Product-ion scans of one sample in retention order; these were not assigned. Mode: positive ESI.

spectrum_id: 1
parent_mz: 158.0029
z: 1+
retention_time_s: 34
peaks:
(78.9977, 19)
(97.0080, 51)
(98.0969, 3)
(106.9923, 85)
(125.0027, 100)
(130.0083, 3)
(158.0027, 3)
END

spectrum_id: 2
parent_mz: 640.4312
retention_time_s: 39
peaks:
(90.9771, 6)
(124.8975, 91)
(126.8954, 100)
(226.8046, 3)
(228.8034, 11)
(230.8020, 4)
(330.7116, 9)
(332.7088, 8)
END

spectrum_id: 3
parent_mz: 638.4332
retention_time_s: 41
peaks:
(124.8975, 100)
(126.8954, 60)
(226.8053, 5)
(228.8034, 7)
(328.7131, 3)
(330.7113, 10)
(332.7084, 3)
END

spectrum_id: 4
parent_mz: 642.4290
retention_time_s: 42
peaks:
(124.8975, 51)
(126.8954, 100)
(228.8035, 6)
(230.8013, 6)
(330.7112, 4)
(332.7095, 11)
(334.7058, 3)
END

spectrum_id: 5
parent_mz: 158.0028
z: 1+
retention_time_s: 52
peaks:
(78.9976, 19)
(84.9603, 11)
(97.0081, 53)
(98.0969, 2)
(100.1125, 6)
(102.9706, 2)
(106.9923, 83)
(125.0027, 100)
(130.0079, 2)
(158.0029, 3)
END

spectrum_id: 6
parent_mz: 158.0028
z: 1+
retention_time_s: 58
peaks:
(78.9977, 19)
(84.9604, 2)
(97.0080, 54)
(100.1124, 4)
(106.9923, 83)
(125.0027, 100)
(158.0027, 3)
END

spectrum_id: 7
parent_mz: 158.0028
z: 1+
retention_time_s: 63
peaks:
(78.9976, 19)
(97.0081, 51)
(98.0969, 4)
(100.1124, 2)
(106.9923, 83)
(111.9686, 3)
(112.0760, 3)
(125.0027, 100)
(158.0027, 3)
END

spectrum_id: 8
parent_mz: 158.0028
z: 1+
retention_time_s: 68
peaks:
(78.9977, 21)
(97.0080, 54)
(98.0605, 3)
(98.0969, 5)
(106.9923, 84)
(111.9688, 3)
(112.0760, 3)
(125.0027, 100)
(130.0079, 3)
(140.0700, 2)
(158.0037, 3)
END

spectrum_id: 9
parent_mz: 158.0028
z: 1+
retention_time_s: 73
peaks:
(78.9976, 20)
(97.0080, 52)
(98.0969, 8)
(106.9923, 76)
(111.9687, 3)
(112.0759, 3)
(125.0026, 100)
(130.0079, 3)
(140.0699, 3)
END

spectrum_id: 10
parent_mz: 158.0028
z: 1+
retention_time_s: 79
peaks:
(78.9976, 16)
(97.0080, 50)
(98.0605, 2)
(98.0968, 5)
(106.9922, 83)
(111.9687, 4)
(112.0759, 4)
(116.0709, 2)
(125.0026, 100)
(130.0079, 2)
(140.0700, 2)
(158.0027, 3)
END

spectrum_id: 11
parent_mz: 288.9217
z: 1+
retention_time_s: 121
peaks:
(90.9771, 100)
(220.9345, 40)
(237.9090, 3)
(242.9065, 3)
(243.1383, 2)
(271.1315, 2)
END

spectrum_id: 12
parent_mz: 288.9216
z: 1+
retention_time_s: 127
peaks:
(90.9771, 100)
(220.9344, 36)
(237.9086, 3)
(242.9077, 2)
END

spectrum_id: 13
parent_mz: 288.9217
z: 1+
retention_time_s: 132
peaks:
(90.9772, 100)
(220.9346, 37)
(242.9079, 3)
(243.1384, 2)
(271.1332, 3)
END

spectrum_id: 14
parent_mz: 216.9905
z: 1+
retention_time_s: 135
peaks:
(80.9484, 100)
(83.0498, 3)
(88.9530, 3)
(90.9771, 23)
(105.0700, 3)
(111.0446, 3)
(119.0856, 3)
(157.1012, 5)
(171.1172, 5)
(173.1331, 3)
(198.9509, 2)
(199.0929, 2)
(216.9903, 26)
END

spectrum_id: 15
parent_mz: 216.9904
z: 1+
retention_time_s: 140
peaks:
(80.9484, 100)
(83.0499, 2)
(90.9771, 24)
(95.0859, 2)
(107.0862, 2)
(119.0862, 2)
(131.0863, 2)
(134.8871, 2)
(143.0858, 3)
(152.8972, 3)
(171.1168, 5)
(189.1273, 4)
(198.9496, 2)
(199.0941, 2)
(199.1116, 4)
(199.9710, 3)
(216.9906, 38)
END

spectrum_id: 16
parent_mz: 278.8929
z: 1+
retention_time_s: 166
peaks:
(80.9484, 100)
(90.9771, 9)
(103.0393, 2)
(131.0858, 2)
(133.1005, 2)
(149.0241, 6)
(159.1168, 3)
(173.0963, 4)
(187.1118, 2)
(204.0439, 3)
(210.9055, 3)
(215.1070, 2)
(219.0563, 16)
(219.1378, 3)
(220.9339, 3)
(233.1172, 3)
(233.1543, 3)
(261.1503, 3)
END

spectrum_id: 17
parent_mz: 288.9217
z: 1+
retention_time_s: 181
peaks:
(90.9772, 100)
(220.9345, 36)
(237.9087, 3)
(242.9073, 3)
END

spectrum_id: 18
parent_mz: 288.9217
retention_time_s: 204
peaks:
(90.9772, 100)
(220.9346, 40)
(224.8964, 2)
(242.9073, 3)
END

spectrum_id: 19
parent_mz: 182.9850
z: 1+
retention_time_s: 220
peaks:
(90.9483, 7)
(95.0861, 3)
(113.9640, 100)
(123.0806, 7)
(131.9743, 29)
(137.0596, 2)
(137.0961, 4)
(141.9586, 18)
(154.9901, 3)
(159.9692, 16)
(165.0904, 3)
END

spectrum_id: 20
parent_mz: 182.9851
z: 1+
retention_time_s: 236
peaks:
(90.9482, 8)
(95.0859, 3)
(113.9640, 100)
(123.0806, 7)
(131.9744, 29)
(137.0962, 4)
(141.9587, 18)
(154.9905, 3)
(159.9692, 16)
(165.0910, 4)
END

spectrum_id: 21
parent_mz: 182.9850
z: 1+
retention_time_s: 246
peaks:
(90.9482, 8)
(95.0860, 3)
(113.9639, 100)
(119.0857, 2)
(123.0807, 6)
(131.9743, 32)
(137.0963, 4)
(141.9587, 18)
(154.9901, 4)
(159.9692, 14)
(165.0909, 4)
END

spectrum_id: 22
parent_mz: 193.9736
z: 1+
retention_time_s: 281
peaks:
(93.0703, 8)
(111.9686, 14)
(129.9789, 11)
(130.0168, 39)
(135.0442, 100)
(138.0911, 10)
(139.0329, 6)
(142.9783, 14)
(148.1118, 9)
(149.0596, 12)
(152.0699, 12)
(152.1065, 8)
(152.9472, 24)
(153.0324, 7)
(166.0853, 12)
(166.1225, 9)
(170.9576, 39)
(170.9713, 13)
(176.0705, 8)
(176.1067, 27)
END

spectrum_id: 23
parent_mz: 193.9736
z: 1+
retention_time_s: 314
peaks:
(79.0551, 7)
(82.9336, 7)
(96.9955, 8)
(107.0488, 8)
(107.0967, 7)
(111.9686, 18)
(122.0597, 7)
(123.8837, 8)
(129.9789, 17)
(130.0166, 51)
(135.0441, 100)
(141.9703, 12)
(142.9776, 15)
(148.0755, 9)
(148.1118, 9)
(149.0596, 11)
(152.0702, 17)
(152.9472, 25)
(157.9488, 9)
(166.0857, 8)
(166.1222, 10)
(170.9575, 34)
(170.9726, 27)
(176.0699, 11)
(176.1063, 36)
END

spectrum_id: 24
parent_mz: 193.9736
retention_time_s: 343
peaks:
(79.0546, 9)
(82.9338, 9)
(102.0218, 10)
(111.9684, 18)
(112.0067, 7)
(130.0167, 41)
(135.0440, 100)
(141.9699, 9)
(142.9775, 17)
(148.0751, 11)
(148.1116, 10)
(152.0705, 11)
(152.9466, 27)
(166.0857, 8)
(170.9573, 38)
(170.9725, 22)
(176.0707, 15)
(176.1066, 27)
END

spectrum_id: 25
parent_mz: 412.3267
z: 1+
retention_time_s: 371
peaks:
(76.0486, 4)
(80.9483, 10)
(82.9455, 7)
(92.9488, 4)
(117.0913, 100)
(175.1326, 45)
(233.1730, 9)
(238.8878, 4)
(278.0234, 5)
(288.8759, 5)
(314.8061, 7)
(314.8413, 6)
(367.2681, 48)
(388.1132, 5)
END

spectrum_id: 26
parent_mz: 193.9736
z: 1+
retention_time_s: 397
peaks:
(102.0226, 7)
(107.0006, 9)
(107.0489, 11)
(111.9684, 18)
(120.0806, 8)
(130.0169, 38)
(134.0596, 6)
(135.0441, 100)
(138.0534, 7)
(141.9701, 10)
(148.0744, 10)
(149.0597, 7)
(152.0708, 8)
(152.1062, 11)
(152.9468, 20)
(166.0861, 13)
(170.9575, 36)
(170.9727, 26)
(176.0530, 9)
(176.0696, 12)
(176.1066, 29)
END

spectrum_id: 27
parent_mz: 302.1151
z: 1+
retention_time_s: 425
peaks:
(80.9484, 9)
(96.9871, 6)
(109.0650, 6)
(151.0748, 6)
(229.1841, 10)
(235.1332, 8)
(242.0528, 11)
(249.1469, 7)
(261.1092, 100)
(267.1585, 9)
END

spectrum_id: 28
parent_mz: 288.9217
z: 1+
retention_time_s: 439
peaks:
(90.9771, 100)
(180.1745, 3)
(208.1693, 2)
(220.9345, 38)
(224.8969, 2)
(226.1799, 35)
(242.9070, 3)
(271.1319, 2)
END

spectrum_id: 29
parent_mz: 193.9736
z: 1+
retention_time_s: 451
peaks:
(102.0219, 6)
(107.0011, 7)
(107.0492, 16)
(107.0853, 6)
(111.9685, 14)
(112.0060, 7)
(130.0167, 41)
(135.0440, 100)
(138.0908, 6)
(148.0274, 7)
(148.0749, 14)
(148.1110, 8)
(152.1069, 15)
(152.9469, 26)
(166.0858, 7)
(166.1224, 12)
(170.9572, 28)
(170.9722, 10)
(176.0701, 17)
(176.1067, 29)
(180.1021, 8)
END

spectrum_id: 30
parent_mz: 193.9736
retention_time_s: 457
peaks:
(100.1225, 5)
(102.0222, 8)
(110.0610, 7)
(111.9681, 13)
(112.0061, 8)
(130.0168, 58)
(135.0442, 100)
(141.9701, 8)
(142.9774, 8)
(148.0751, 14)
(148.1113, 10)
(149.0593, 10)
(152.0702, 10)
(152.1066, 10)
(152.9463, 18)
(153.0909, 7)
(166.1225, 9)
(170.9569, 28)
(170.9714, 14)
(176.0697, 21)
(176.1067, 25)
END

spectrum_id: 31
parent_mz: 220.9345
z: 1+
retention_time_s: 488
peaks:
(90.9772, 100)
(91.0545, 2)
(99.0446, 2)
(119.0858, 4)
(123.0806, 3)
(131.0862, 2)
(133.1014, 5)
(135.0810, 3)
(137.0966, 3)
(137.1069, 2)
(147.0802, 4)
(147.1170, 3)
(157.1016, 2)
(159.1163, 2)
(161.0595, 5)
(161.0961, 11)
(161.1076, 3)
(165.0916, 2)
(175.1114, 7)
(175.1478, 2)
(179.1058, 3)
(203.0694, 3)
(203.1071, 5)
END

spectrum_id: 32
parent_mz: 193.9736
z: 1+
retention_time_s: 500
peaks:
(102.0219, 6)
(107.0493, 7)
(111.9682, 16)
(120.0804, 9)
(124.0751, 8)
(130.0167, 54)
(135.0441, 100)
(142.9777, 7)
(148.0747, 6)
(148.1116, 8)
(149.0592, 5)
(152.0701, 7)
(152.9468, 20)
(153.0323, 7)
(153.0651, 5)
(153.0893, 6)
(166.0856, 9)
(170.9573, 17)
(170.9722, 12)
(176.0696, 7)
(176.1071, 16)
END

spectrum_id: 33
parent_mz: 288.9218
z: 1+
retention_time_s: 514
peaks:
(90.9771, 100)
(220.9344, 43)
(242.9070, 3)
(256.9629, 30)
(270.9784, 16)
(271.1687, 2)
END

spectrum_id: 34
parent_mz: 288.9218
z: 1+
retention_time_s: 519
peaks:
(90.9771, 100)
(109.0652, 2)
(145.1009, 2)
(220.9343, 39)
(224.8957, 3)
(242.9068, 3)
(243.1378, 2)
(256.9626, 37)
(270.9783, 24)
(271.1339, 3)
END

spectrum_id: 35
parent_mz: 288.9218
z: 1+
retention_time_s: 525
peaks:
(90.9771, 100)
(220.9344, 34)
(242.9074, 4)
(256.9629, 16)
(270.9781, 10)
(271.1710, 2)
END

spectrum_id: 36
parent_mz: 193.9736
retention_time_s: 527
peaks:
(82.9335, 6)
(96.9625, 6)
(102.0219, 10)
(107.0494, 6)
(111.9681, 11)
(122.0593, 6)
(130.0168, 53)
(134.0598, 7)
(135.0440, 100)
(141.9706, 7)
(148.0752, 15)
(152.0704, 7)
(152.9467, 22)
(153.0319, 7)
(157.1785, 5)
(164.7997, 5)
(170.9569, 17)
(170.9723, 10)
(176.0700, 13)
(176.1064, 17)
END

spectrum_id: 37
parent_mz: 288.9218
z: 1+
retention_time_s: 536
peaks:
(90.9772, 100)
(123.0802, 2)
(189.1279, 3)
(207.1374, 3)
(220.9346, 41)
(224.8965, 3)
(242.9072, 4)
(243.1382, 3)
(256.9630, 7)
(270.9790, 6)
(271.1331, 3)
END

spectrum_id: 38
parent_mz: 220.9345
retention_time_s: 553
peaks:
(90.9772, 100)
(91.0550, 4)
(93.0702, 3)
(93.1026, 2)
(95.0857, 3)
(105.0702, 4)
(116.0013, 2)
(119.0857, 3)
(121.1016, 4)
(133.0653, 4)
(133.1010, 9)
(135.0812, 3)
(135.1170, 4)
(147.0811, 4)
(147.1169, 4)
(151.0755, 3)
(157.1020, 4)
(161.0602, 3)
(161.0963, 17)
(161.1073, 4)
(175.0757, 7)
(175.1109, 12)
(179.1066, 7)
(189.0912, 5)
(203.0686, 4)
(203.1073, 7)
END

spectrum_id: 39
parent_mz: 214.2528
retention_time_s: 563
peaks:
(102.0012, 100)
(214.2528, 41)
END

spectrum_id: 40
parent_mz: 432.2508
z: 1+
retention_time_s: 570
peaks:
(83.0497, 7)
(101.0601, 3)
(175.0154, 33)
(227.0466, 2)
(231.0779, 6)
(275.0677, 11)
(331.1303, 100)
(387.1929, 51)
END

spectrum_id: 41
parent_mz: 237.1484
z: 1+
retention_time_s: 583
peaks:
(81.0706, 10)
(93.0703, 11)
(95.0497, 10)
(95.0862, 10)
(107.0859, 15)
(109.0651, 9)
(109.1015, 16)
(119.0861, 14)
(121.1013, 18)
(123.0807, 12)
(131.0858, 9)
(133.1014, 13)
(135.0808, 30)
(135.1173, 10)
(137.0961, 36)
(145.1016, 12)
(161.1330, 10)
(163.0393, 13)
(172.9773, 12)
(173.0963, 9)
(173.1323, 15)
(175.1488, 17)
(177.1275, 9)
(191.1431, 68)
(193.1591, 32)
(219.1372, 22)
(219.1752, 9)
(237.1468, 100)
END

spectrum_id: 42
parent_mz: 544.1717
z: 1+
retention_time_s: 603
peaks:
(83.0497, 18)
(101.0425, 3)
(181.0082, 10)
(199.1691, 3)
(200.1727, 2)
(205.0081, 10)
(211.0188, 100)
(261.0703, 4)
(423.0776, 6)
(471.0823, 46)
(479.1426, 6)
(527.1449, 43)
END

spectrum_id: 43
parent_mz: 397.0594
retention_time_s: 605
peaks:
(89.0601, 5)
(119.0860, 4)
(129.0553, 3)
(307.2255, 6)
(379.3140, 100)
(397.0606, 48)
END

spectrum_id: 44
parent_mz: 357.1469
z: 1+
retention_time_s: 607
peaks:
(81.0706, 22)
(83.0496, 8)
(91.0745, 8)
(95.0862, 24)
(97.0651, 9)
(105.0338, 10)
(119.0862, 9)
(121.1022, 9)
(123.1166, 12)
(133.1016, 15)
(135.0805, 15)
(135.1172, 15)
(143.0887, 9)
(151.1124, 11)
(161.1335, 11)
(203.1066, 10)
(207.0554, 10)
(307.2266, 12)
(311.1654, 10)
(311.2001, 10)
(316.1943, 19)
(316.2273, 27)
(339.1984, 14)
(344.1211, 9)
(357.1431, 100)
END

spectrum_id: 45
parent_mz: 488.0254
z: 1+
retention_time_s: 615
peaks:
(83.0863, 2)
(123.0442, 2)
(183.1016, 4)
(261.0273, 59)
(263.0253, 61)
(275.0429, 3)
(292.1459, 3)
(303.0741, 99)
(305.0721, 100)
(389.0750, 9)
(391.0733, 8)
(470.9986, 53)
(488.0245, 4)
END

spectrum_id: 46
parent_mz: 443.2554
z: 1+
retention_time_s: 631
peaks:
(83.0497, 8)
(89.0598, 3)
(101.0601, 4)
(175.0154, 38)
(197.0802, 2)
(217.1039, 2)
(227.0456, 4)
(231.0774, 5)
(275.0677, 11)
(331.1302, 100)
(387.1927, 37)
END

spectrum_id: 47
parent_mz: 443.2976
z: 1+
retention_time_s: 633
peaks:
(83.0497, 9)
(89.0601, 4)
(95.0863, 3)
(101.0603, 3)
(175.0156, 36)
(217.1048, 56)
(227.0482, 4)
(231.0791, 4)
(243.1205, 4)
(275.0678, 9)
(331.1304, 100)
(387.1930, 31)
END

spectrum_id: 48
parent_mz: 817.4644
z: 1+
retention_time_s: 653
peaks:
(87.0444, 3)
(149.0631, 2)
(184.0736, 2)
(325.2162, 100)
(347.1978, 6)
(407.2202, 14)
(591.4949, 2)
(817.4614, 63)
END

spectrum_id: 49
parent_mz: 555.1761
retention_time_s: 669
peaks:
(89.0604, 9)
(91.0579, 61)
(92.0572, 5)
(114.0737, 9)
(223.0637, 59)
(224.0643, 36)
(225.0430, 39)
(226.0433, 24)
(227.0229, 9)
(255.2318, 71)
(256.2352, 93)
(268.9781, 11)
(269.9781, 10)
(284.0308, 5)
(285.0094, 40)
(286.0099, 36)
(298.0824, 4)
(299.0615, 31)
(300.0624, 34)
(303.0194, 6)
(304.0191, 6)
(355.0703, 50)
(356.0705, 100)
(360.0277, 6)
(371.1011, 13)
(372.1021, 34)
(373.0813, 9)
(374.0806, 17)
END

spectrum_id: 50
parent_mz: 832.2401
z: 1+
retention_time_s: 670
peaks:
(91.0579, 61)
(114.0737, 9)
(149.0449, 22)
(167.0555, 33)
(184.0730, 3)
(221.0843, 21)
(225.0433, 26)
(227.0225, 6)
(239.0949, 56)
(239.1186, 3)
(251.0470, 4)
(267.0004, 3)
(268.9781, 11)
(281.0510, 10)
(283.0307, 8)
(285.0096, 40)
(295.1050, 2)
(299.0615, 94)
(303.0194, 7)
(342.9956, 4)
(344.9764, 14)
(355.0698, 100)
(359.0280, 29)
(373.0807, 13)
(415.0368, 10)
(418.9941, 8)
(429.0902, 8)
END

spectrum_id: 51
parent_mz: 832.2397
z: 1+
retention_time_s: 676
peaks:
(91.0579, 63)
(93.0370, 2)
(114.0736, 10)
(149.0449, 23)
(167.0554, 32)
(190.0710, 3)
(221.0842, 22)
(225.0428, 24)
(227.0224, 6)
(239.0949, 54)
(268.9779, 9)
(281.0503, 12)
(283.0300, 8)
(285.0093, 41)
(295.1023, 2)
(299.0616, 86)
(303.0182, 6)
(324.9859, 2)
(341.0176, 3)
(342.9965, 4)
(344.9763, 16)
(355.0699, 100)
(359.0284, 28)
(373.0803, 16)
(415.0352, 10)
(418.9948, 9)
(429.0875, 8)
(503.1063, 3)
END

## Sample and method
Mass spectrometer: Q Exactive
Study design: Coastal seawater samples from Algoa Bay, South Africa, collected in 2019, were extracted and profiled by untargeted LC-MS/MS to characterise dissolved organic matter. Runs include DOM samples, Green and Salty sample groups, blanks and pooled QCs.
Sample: run type: blank
Study: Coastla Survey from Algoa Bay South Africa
